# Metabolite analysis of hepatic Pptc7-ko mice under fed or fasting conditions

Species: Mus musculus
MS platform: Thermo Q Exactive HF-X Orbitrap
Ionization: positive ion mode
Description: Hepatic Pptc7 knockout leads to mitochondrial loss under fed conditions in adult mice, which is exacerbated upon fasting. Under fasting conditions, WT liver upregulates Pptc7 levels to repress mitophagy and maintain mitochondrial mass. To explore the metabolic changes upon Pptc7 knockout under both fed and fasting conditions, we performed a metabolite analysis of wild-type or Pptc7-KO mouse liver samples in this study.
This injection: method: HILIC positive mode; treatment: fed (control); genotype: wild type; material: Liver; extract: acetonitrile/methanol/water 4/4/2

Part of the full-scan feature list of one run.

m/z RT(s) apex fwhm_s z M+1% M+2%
124.0871 596 8.8e5 17 1 7 -
113.1076 596 3.0e5 42 - - -
102.0918 597 7.2e5 5 - - -
948.2736 597 3.3e5 4 1 38 -
247.0576 597 1.6e6 5 - - -
360.2379 597 7.2e5 6 1 21 -
186.1124 598 1.6e6 6 1 11 -
381.0853 598 1.5e6 4 1 10 -
403.0674 598 3.7e5 4 - - -
269.0394 598 3.5e5 5 - - -
261.1260 598 3.0e5 4 - - -
157.0607 599 2.9e6 12 1 5 -
808.1460 599 2.0e6 4 1 36 8
132.0768 599 1.2e6 4 - - -
315.1085 599 1.1e6 3 1 13 -
241.0293 599 1.1e6 7 1 8 -
414.2483 599 7.8e5 4 1 20 -
830.1277 599 7.1e5 4 1 30 -
302.1419 599 7.0e5 3 1 16 -
406.1318 599 4.0e5 4 - - -
138.0550 599 3.9e5 4 - - -
120.0478 599 3.8e5 10 - - -
285.0979 599 3.3e5 3 - - -
174.0872 599 3.1e5 5 - - -
288.2531 599 3.1e5 19 - - -
164.0917 599 2.8e5 4 - - -
202.1073 599 2.7e5 4 - - -
136.0618 599 3.3e6 5 1 5 32
588.1101 599 1.8e6 4 1 21 7
114.0665 599 9.3e5 16 1 6 -
100.0761 599 9.2e5 3 - - -
211.1052 599 9.1e5 4 - - -
922.2581 599 5.5e5 4 1 38 -
84.0813 599 3.4e5 4 - - -
117.0661 599 3.2e5 4 - - -
128.0706 599 3.1e5 7 - - -
143.0815 600 1.7e6 6 1 7 -
183.0433 600 5.3e5 4 - - -
220.1179 600 4.7e5 6 - - -
129.1023 600 3.7e5 35 - - -
610.0920 600 3.6e5 4 1 20 -
74.0607 600 3.3e5 44 - - -
105.0427 600 2.2e6 4 - - -
232.1542 600 1.5e6 6 1 12 -
230.2477 600 4.9e5 31 - - -
425.1949 600 3.8e5 4 1 19 -
768.5323 600 3.1e5 8 1 58 -
460.2693 600 2.9e5 16 - - -
148.0037 601 8.6e5 2 - - -
116.1072 601 4.7e5 18 - - -
130.1591 601 3.7e5 40 - - -
100.0874 602 6.8e5 35 - - -
118.1228 602 5.0e5 41 - - -
164.0739 602 3.3e6 6 1 6 5
147.0474 602 2.4e6 6 1 7 5
190.1186 602 1.7e6 4 - - -
305.0469 602 1.0e6 4 - - -
368.0942 602 8.9e5 5 1 16 -
86.0970 602 7.6e5 8 - - -
420.0150 602 3.5e5 2 - - -
318.3001 602 2.6e5 31 - - -
102.0918 603 1.7e6 7 - - -
97.0765 603 3.1e5 38 - - -
795.0585 603 2.8e5 2 - - -
212.0949 604 2.1e6 32 - - -
108.0117 604 2.0e6 2 - - -
246.0217 604 8.8e5 5 - - -
127.0503 604 7.0e5 3 - - -
191.1024 604 5.8e5 3 - - -
144.0655 604 5.8e5 3 - - -
163.9778 604 4.7e5 6 - - -
773.0769 604 3.5e6 8 1 28 35
398.0331 604 3.4e6 8 - - -
134.0811 604 1.7e6 4 - - -
189.0306 604 1.1e6 9 - - -
234.0767 604 8.8e5 2 - - -
476.2287 604 7.1e5 2 - - -
648.0619 604 6.1e5 8 - - -
330.0098 604 5.6e5 9 - - -
290.1594 604 4.5e5 3 - - -
273.0182 604 4.3e5 7 - - -
413.9974 604 4.1e5 4 - - -
147.0222 604 3.7e5 3 - - -
400.0288 604 3.7e5 7 - - -
104.0710 605 1.9e6 11 - - -
125.9297 605 1.4e6 4 - - -
395.0248 605 3.5e5 6 - - -
525.0440 606 6.1e5 8 - - -
270.0100 606 3.1e5 7 - - -
505.0579 607 6.5e5 3 - - -
768.1209 607 6.2e5 4 - - -
822.1152 607 4.6e5 2 - - -
130.0220 607 3.4e5 6 - - -
518.0925 608 3.4e6 4 1 14 20
127.0190 608 2.9e6 7 - - -
257.1469 608 1.7e6 6 - - -
688.5874 608 1.0e6 4 1 60 -
393.0774 608 1.0e6 5 - - -
813.6022 608 9.7e5 4 2 68 -
697.1010 608 7.9e5 3 - - -
332.1450 608 7.9e5 4 - - -
938.6169 608 7.4e5 4 1 89 -
948.1278 608 6.7e5 2 - - -
168.0479 608 6.6e5 6 - - -
884.6223 608 6.4e5 4 1 82 -
876.6096 608 5.9e5 3 - - -
940.1146 608 3.4e5 3 - - -
824.5922 608 3.4e5 5 - - -
643.1060 608 2.6e5 4 - - -
149.0380 608 8.1e5 6 - - -
630.0739 608 7.1e5 5 - - -
110.0076 608 3.2e5 6 - - -
126.3690 609 1.8e6 4 - - -
125.6767 609 1.7e6 4 - - -
211.0124 609 3.3e6 5 - - -
316.9824 609 3.2e6 3 - - -
204.8385 609 2.5e6 4 - - -
203.4114 609 2.3e6 4 - - -
463.9788 609 2.2e6 4 - - -
185.9599 609 1.9e6 4 - - -
332.9561 609 6.6e5 4 - - -
479.9528 609 5.4e5 7 - - -
168.0451 609 5.3e5 7 - - -
171.9816 609 4.9e5 4 - - -
84.0813 609 3.2e5 6 - - -
663.1187 610 2.0e6 2 - - -
350.1014 610 2.0e6 4 - - -
407.2389 610 1.4e6 3 - - -
788.1330 610 1.2e6 2 - - -
310.1134 610 4.2e5 3 - - -
413.0895 611 1.8e6 3 - - -
780.5502 611 1.2e6 5 - - -
252.0539 611 8.0e5 4 - - -
372.0836 611 7.7e5 2 - - -
538.1039 611 6.3e5 2 - - -
866.1946 611 5.9e5 2 - - -
145.0495 611 2.7e6 10 1 10 -
144.1019 611 2.5e6 10 - - -
126.0551 611 1.4e6 10 - - -
290.0791 611 8.2e5 5 - - -
560.0865 611 7.2e5 4 - - -
282.1003 611 5.8e5 8 - - -
100.1122 611 4.9e5 10 - - -
321.2016 611 2.6e5 4 - - -
266.0552 612 8.4e5 4 - - -
134.1176 612 2.1e6 3 - - -
168.0325 612 2.1e6 5 - - -
367.1498 612 1.2e6 4 - - -
596.0772 612 9.4e5 4 - - -
176.1645 612 5.4e5 13 - - -
138.0568 612 3.6e5 4 - - -
204.3120 613 2.1e6 5 - - -
575.1418 613 2.0e6 4 1 26 -
203.9322 613 1.9e6 4 - - -
161.0920 613 5.7e5 3 - - -
232.1542 613 5.0e5 15 - - -
861.1610 613 4.6e5 3 - - -
597.1239 613 4.1e5 3 - - -
435.0715 613 3.1e5 4 - - -
346.2224 614 3.1e6 4 1 17 -
259.0922 614 1.3e6 3 - - -
119.0898 614 1.2e6 4 - - -
124.0871 614 7.4e5 5 - - -
248.4015 614 5.4e5 9 - - -
249.1089 614 3.8e5 7 - - -
182.0316 614 3.7e5 22 - - -
390.2484 614 3.6e5 4 - - -
105.0427 614 1.8e6 8 - - -
332.0382 614 8.8e5 5 - - -
140.0019 614 5.2e5 25 - - -
922.2207 614 4.1e5 4 - - -
407.1104 614 3.5e5 5 - - -
102.0917 615 1.6e6 10 - - -
542.0687 615 8.0e5 4 1 19 -
270.1310 615 7.0e5 4 - - -
782.5683 615 3.9e5 15 - - -
139.1229 615 2.9e5 25 - - -
760.5812 615 2.8e5 9 - - -
144.0848 615 2.7e5 3 - - -
167.1543 615 2.6e5 27 - - -
663.4535 616 2.5e6 33 1 49 16
165.0509 616 1.6e6 26 - - -
222.0548 616 1.3e6 17 - - -
146.0188 616 5.9e5 8 - - -
222.0047 616 5.8e5 9 - - -
167.0737 616 3.5e5 12 - - -
206.0774 616 3.1e5 16 - - -
247.1951 616 3.0e5 6 - - -
134.1176 616 2.4e6 24 1 7 -
104.9927 616 1.3e6 6 - - -
852.1798 616 8.3e5 4 1 39 -
189.0758 616 5.8e5 7 - - -
144.9822 616 4.8e5 16 - - -
97.0765 616 3.6e5 15 - - -
69.0454 616 3.1e5 15 - - -
100.1123 616 2.6e5 4 - - -
74.0971 617 1.2e6 7 - - -
186.9955 617 2.8e5 17 - - -
247.8937 618 5.3e5 7 - - -
780.5507 618 4.6e5 3 - - -
111.0920 618 4.5e5 31 - - -
350.1014 618 2.0e6 4 1 14 -
86.0606 618 1.6e6 7 1 9 -
274.2739 618 7.7e5 24 1 21 -
114.0552 618 4.1e5 4 - - -
129.1024 618 4.1e5 55 - - -
178.1074 618 2.7e5 4 - - -
360.2014 619 3.1e6 3 1 17 -
74.0607 619 1.5e6 3 - - -
316.2116 619 5.8e5 3 - - -
146.0812 619 3.9e5 15 - - -
147.0764 619 3.5e5 5 - - -
180.1018 619 3.4e5 5 - - -
203.1391 619 3.3e5 4 - - -
372.0833 619 3.2e5 4 - - -
144.1383 619 3.1e5 5 - - -
111.0556 619 3.1e5 14 - - -
107.0900 619 3.0e5 15 - - -
688.1141 619 2.9e6 5 1 27 7
247.1288 619 1.1e6 4 - - -
70.0658 619 1.1e6 5 - - -
197.0896 619 1.0e6 5 - - -
161.0921 619 7.4e5 4 - - -
146.0188 619 5.5e5 17 - - -
176.1282 619 5.0e5 12 - - -
649.1052 619 3.8e5 4 - - -
704.0823 619 3.3e5 4 - - -
174.0873 619 2.7e5 4 - - -
204.0985 620 2.6e6 4 1 13 -
102.0554 620 2.3e6 5 1 5 -
88.0763 620 2.2e6 12 - - -
119.0899 620 2.1e6 11 1 10 -
157.0608 620 1.5e6 7 1 7 -
664.1164 620 1.5e6 4 1 26 -
148.0968 620 1.1e6 7 - - -
359.2035 620 6.8e5 4 - - -
400.1325 620 6.3e5 4 - - -
246.1448 620 6.0e5 4 - - -
378.1507 620 5.8e5 5 - - -
710.0957 620 5.3e5 4 - - -
116.1073 620 4.9e5 13 - - -
234.0873 620 3.1e5 4 - - -
382.1708 620 2.6e5 7 - - -
260.1491 620 2.5e5 4 - - -
236.1280 620 4.1e5 5 - - -
157.1699 620 3.7e5 13 - - -
838.1644 621 1.9e6 4 1 32 14
105.0427 621 1.6e6 9 - - -
257.1243 621 7.5e5 5 - - -
101.0714 621 5.3e5 12 - - -
386.2171 622 1.1e6 6 1 23 -
374.2172 622 9.6e5 5 - - -
371.1132 622 6.1e5 6 1 18 -
518.2748 622 3.2e5 5 - - -
860.1461 622 2.6e5 4 - - -
133.0608 622 1.9e6 4 - - -
766.5169 622 8.1e5 4 1 49 17
230.2478 622 4.3e5 14 - - -
685.4352 622 3.9e5 4 1 36 -
288.2533 622 3.9e5 12 - - -
145.0971 622 3.7e5 5 - - -
245.0743 622 3.1e5 4 - - -
382.1356 622 2.9e5 3 - - -
138.0581 623 1.4e6 8 - - -
721.5068 623 1.1e6 8 1 47 18
100.0874 623 1.1e6 10 1 7 -
752.5011 623 5.4e5 4 1 47 15
120.0478 623 4.2e5 7 - - -
271.0676 623 3.8e5 7 - - -
332.0385 623 2.7e5 5 - - -
180.0785 623 2.5e5 5 - - -
190.1186 623 2.2e6 4 - - -
367.1433 623 1.8e6 5 1 17 -
131.0816 623 1.8e6 5 - - -
126.1027 623 1.0e6 11 - - -
170.0923 623 9.1e5 5 - - -
134.0188 623 7.1e5 4 - - -
246.0794 623 4.6e5 5 - - -
473.2646 623 4.4e5 11 1 35 -
217.1182 623 4.3e5 4 - - -
415.2113 623 2.8e5 8 - - -
377.1224 623 2.7e5 4 - - -
91.0525 623 2.6e5 5 - - -
162.1125 624 1.8e6 6 1 10 -
276.1263 624 1.5e6 4 1 13 -
194.1176 625 2.0e6 5 - - -
310.0564 626 1.3e6 7 - - -
176.1393 626 3.1e5 25 - - -
290.0868 626 9.9e5 5 - - -
131.9976 626 8.2e5 2 - - -
348.0896 626 4.7e5 5 - - -
308.0980 626 4.3e5 5 - - -
272.0599 626 2.9e5 6 - - -
195.1212 626 2.8e5 4 - - -
419.1439 627 1.2e6 4 - - -
72.0560 627 3.1e5 4 - - -
326.1079 628 1.4e6 5 - - -
322.1067 628 1.3e6 5 - - -
190.1297 628 7.3e5 5 - - -
177.0745 628 6.8e5 4 - - -
441.1258 628 6.5e5 4 - - -
155.0558 628 4.3e5 3 - - -
457.1116 628 3.9e5 3 - - -
285.1278 628 2.6e6 4 1 10 -
170.0325 628 2.4e6 5 - - -
292.1752 628 2.3e6 7 1 12 -
132.4492 628 1.2e6 6 - - -
131.7060 628 1.2e6 3 - - -
525.2848 628 8.2e5 2 - - -
176.0407 628 7.9e5 5 - - -
264.1427 628 7.6e5 3 - - -
824.1474 628 6.6e5 4 - - -
416.1975 628 6.4e5 3 - - -
87.0794 628 4.9e5 6 - - -
195.0853 628 4.7e5 4 - - -
131.3060 628 4.6e5 4 - - -
132.8546 628 4.3e5 6 - - -
230.0448 628 3.5e5 5 - - -
115.0505 628 3.3e5 8 - - -
307.1097 628 3.2e5 4 - - -
398.2064 629 9.1e5 3 - - -
210.0541 629 8.1e5 8 - - -
267.1371 630 9.8e5 6 - - -
297.1112 630 4.6e5 5 - - -
680.4797 630 4.1e5 10 - - -
794.5231 631 9.9e5 7 1 45 23
185.9597 631 8.0e5 4 - - -
546.2804 631 3.2e5 9 - - -
332.2064 631 2.4e6 5 1 18 -
143.0815 631 6.0e5 4 - - -
278.1418 631 3.8e5 4 - - -
470.0471 631 3.7e5 4 - - -
252.9928 631 2.9e5 4 - - -
384.0890 632 2.6e6 4 1 14 8
176.1280 632 1.8e6 5 - - -
100.0873 632 1.4e6 3 - - -
227.1250 632 1.1e6 9 1 10 -
721.5069 632 8.1e5 8 - - -
376.2326 632 7.3e5 4 1 18 -
380.1117 632 4.5e5 4 - - -
440.1942 632 3.0e5 4 - - -
473.2645 632 2.8e5 11 - - -
217.1183 633 8.5e5 4 - - -
374.2170 633 6.8e5 7 1 21 -
234.0348 633 5.2e5 4 - - -
406.0709 633 5.2e5 4 - - -
162.9976 633 2.8e5 4 - - -
190.0708 633 1.0e6 4 - - -
191.1024 633 7.5e5 4 - - -
255.0972 633 7.3e5 6 - - -
226.0683 633 5.2e5 4 - - -
157.1698 633 3.2e5 6 - - -
231.1448 633 2.9e5 7 - - -
106.0866 634 2.9e6 10 1 5 -
198.0694 634 1.0e6 5 - - -
174.1125 634 3.9e5 8 - - -
441.1413 634 3.7e5 3 - - -
230.3221 634 3.5e5 5 - - -
289.1187 634 3.4e5 3 - - -
229.8673 634 3.3e5 2 - - -
152.1182 634 6.3e5 5 - - -
208.0877 634 3.2e5 5 - - -
361.1649 635 3.0e6 5 1 12 -
251.0694 635 2.7e6 5 - - -
184.0902 635 2.7e6 5 1 7 -
479.1504 635 2.5e6 3 1 20 -
411.1628 635 1.5e6 4 1 21 9
228.0977 635 1.3e6 5 1 12 -
199.1011 635 1.1e6 5 1 15 -
228.0802 635 1.0e6 4 - - -
283.0834 635 1.0e6 4 - - -
497.1403 635 9.8e5 3 1 21 -
215.0961 635 6.7e5 5 - - -
328.1753 635 6.5e5 10 1 17 -
259.0857 635 6.2e5 5 - - -
206.0851 635 5.5e5 4 - - -
227.1140 635 5.5e5 5 - - -
277.0965 635 5.2e5 5 - - -
710.2545 635 4.9e5 2 - - -
220.1055 635 4.8e5 3 - - -
168.1130 635 4.0e5 6 - - -
473.1634 635 4.0e5 3 - - -
490.1903 635 3.9e5 3 - - -
868.1740 635 3.8e5 3 - - -
685.4348 635 3.5e5 7 1 36 -
384.1144 635 3.4e5 4 - - -
326.1096 635 3.2e5 5 - - -
413.1788 635 3.1e5 3 - - -
157.0971 635 2.9e5 5 - - -
253.0750 635 2.7e5 5 - - -
229.2445 635 2.5e5 4 - - -
127.0326 636 3.1e6 5 1 7 5
231.0931 636 2.1e6 5 - - -
233.1129 636 1.8e6 5 1 12 -
246.0907 636 1.3e6 5 - - -
379.1216 636 1.1e6 3 1 10 -
688.2732 636 9.4e5 3 1 31 -
832.1142 636 8.8e5 3 1 32 -
517.1896 636 7.9e5 3 - - -
243.0909 636 7.8e5 4 - - -
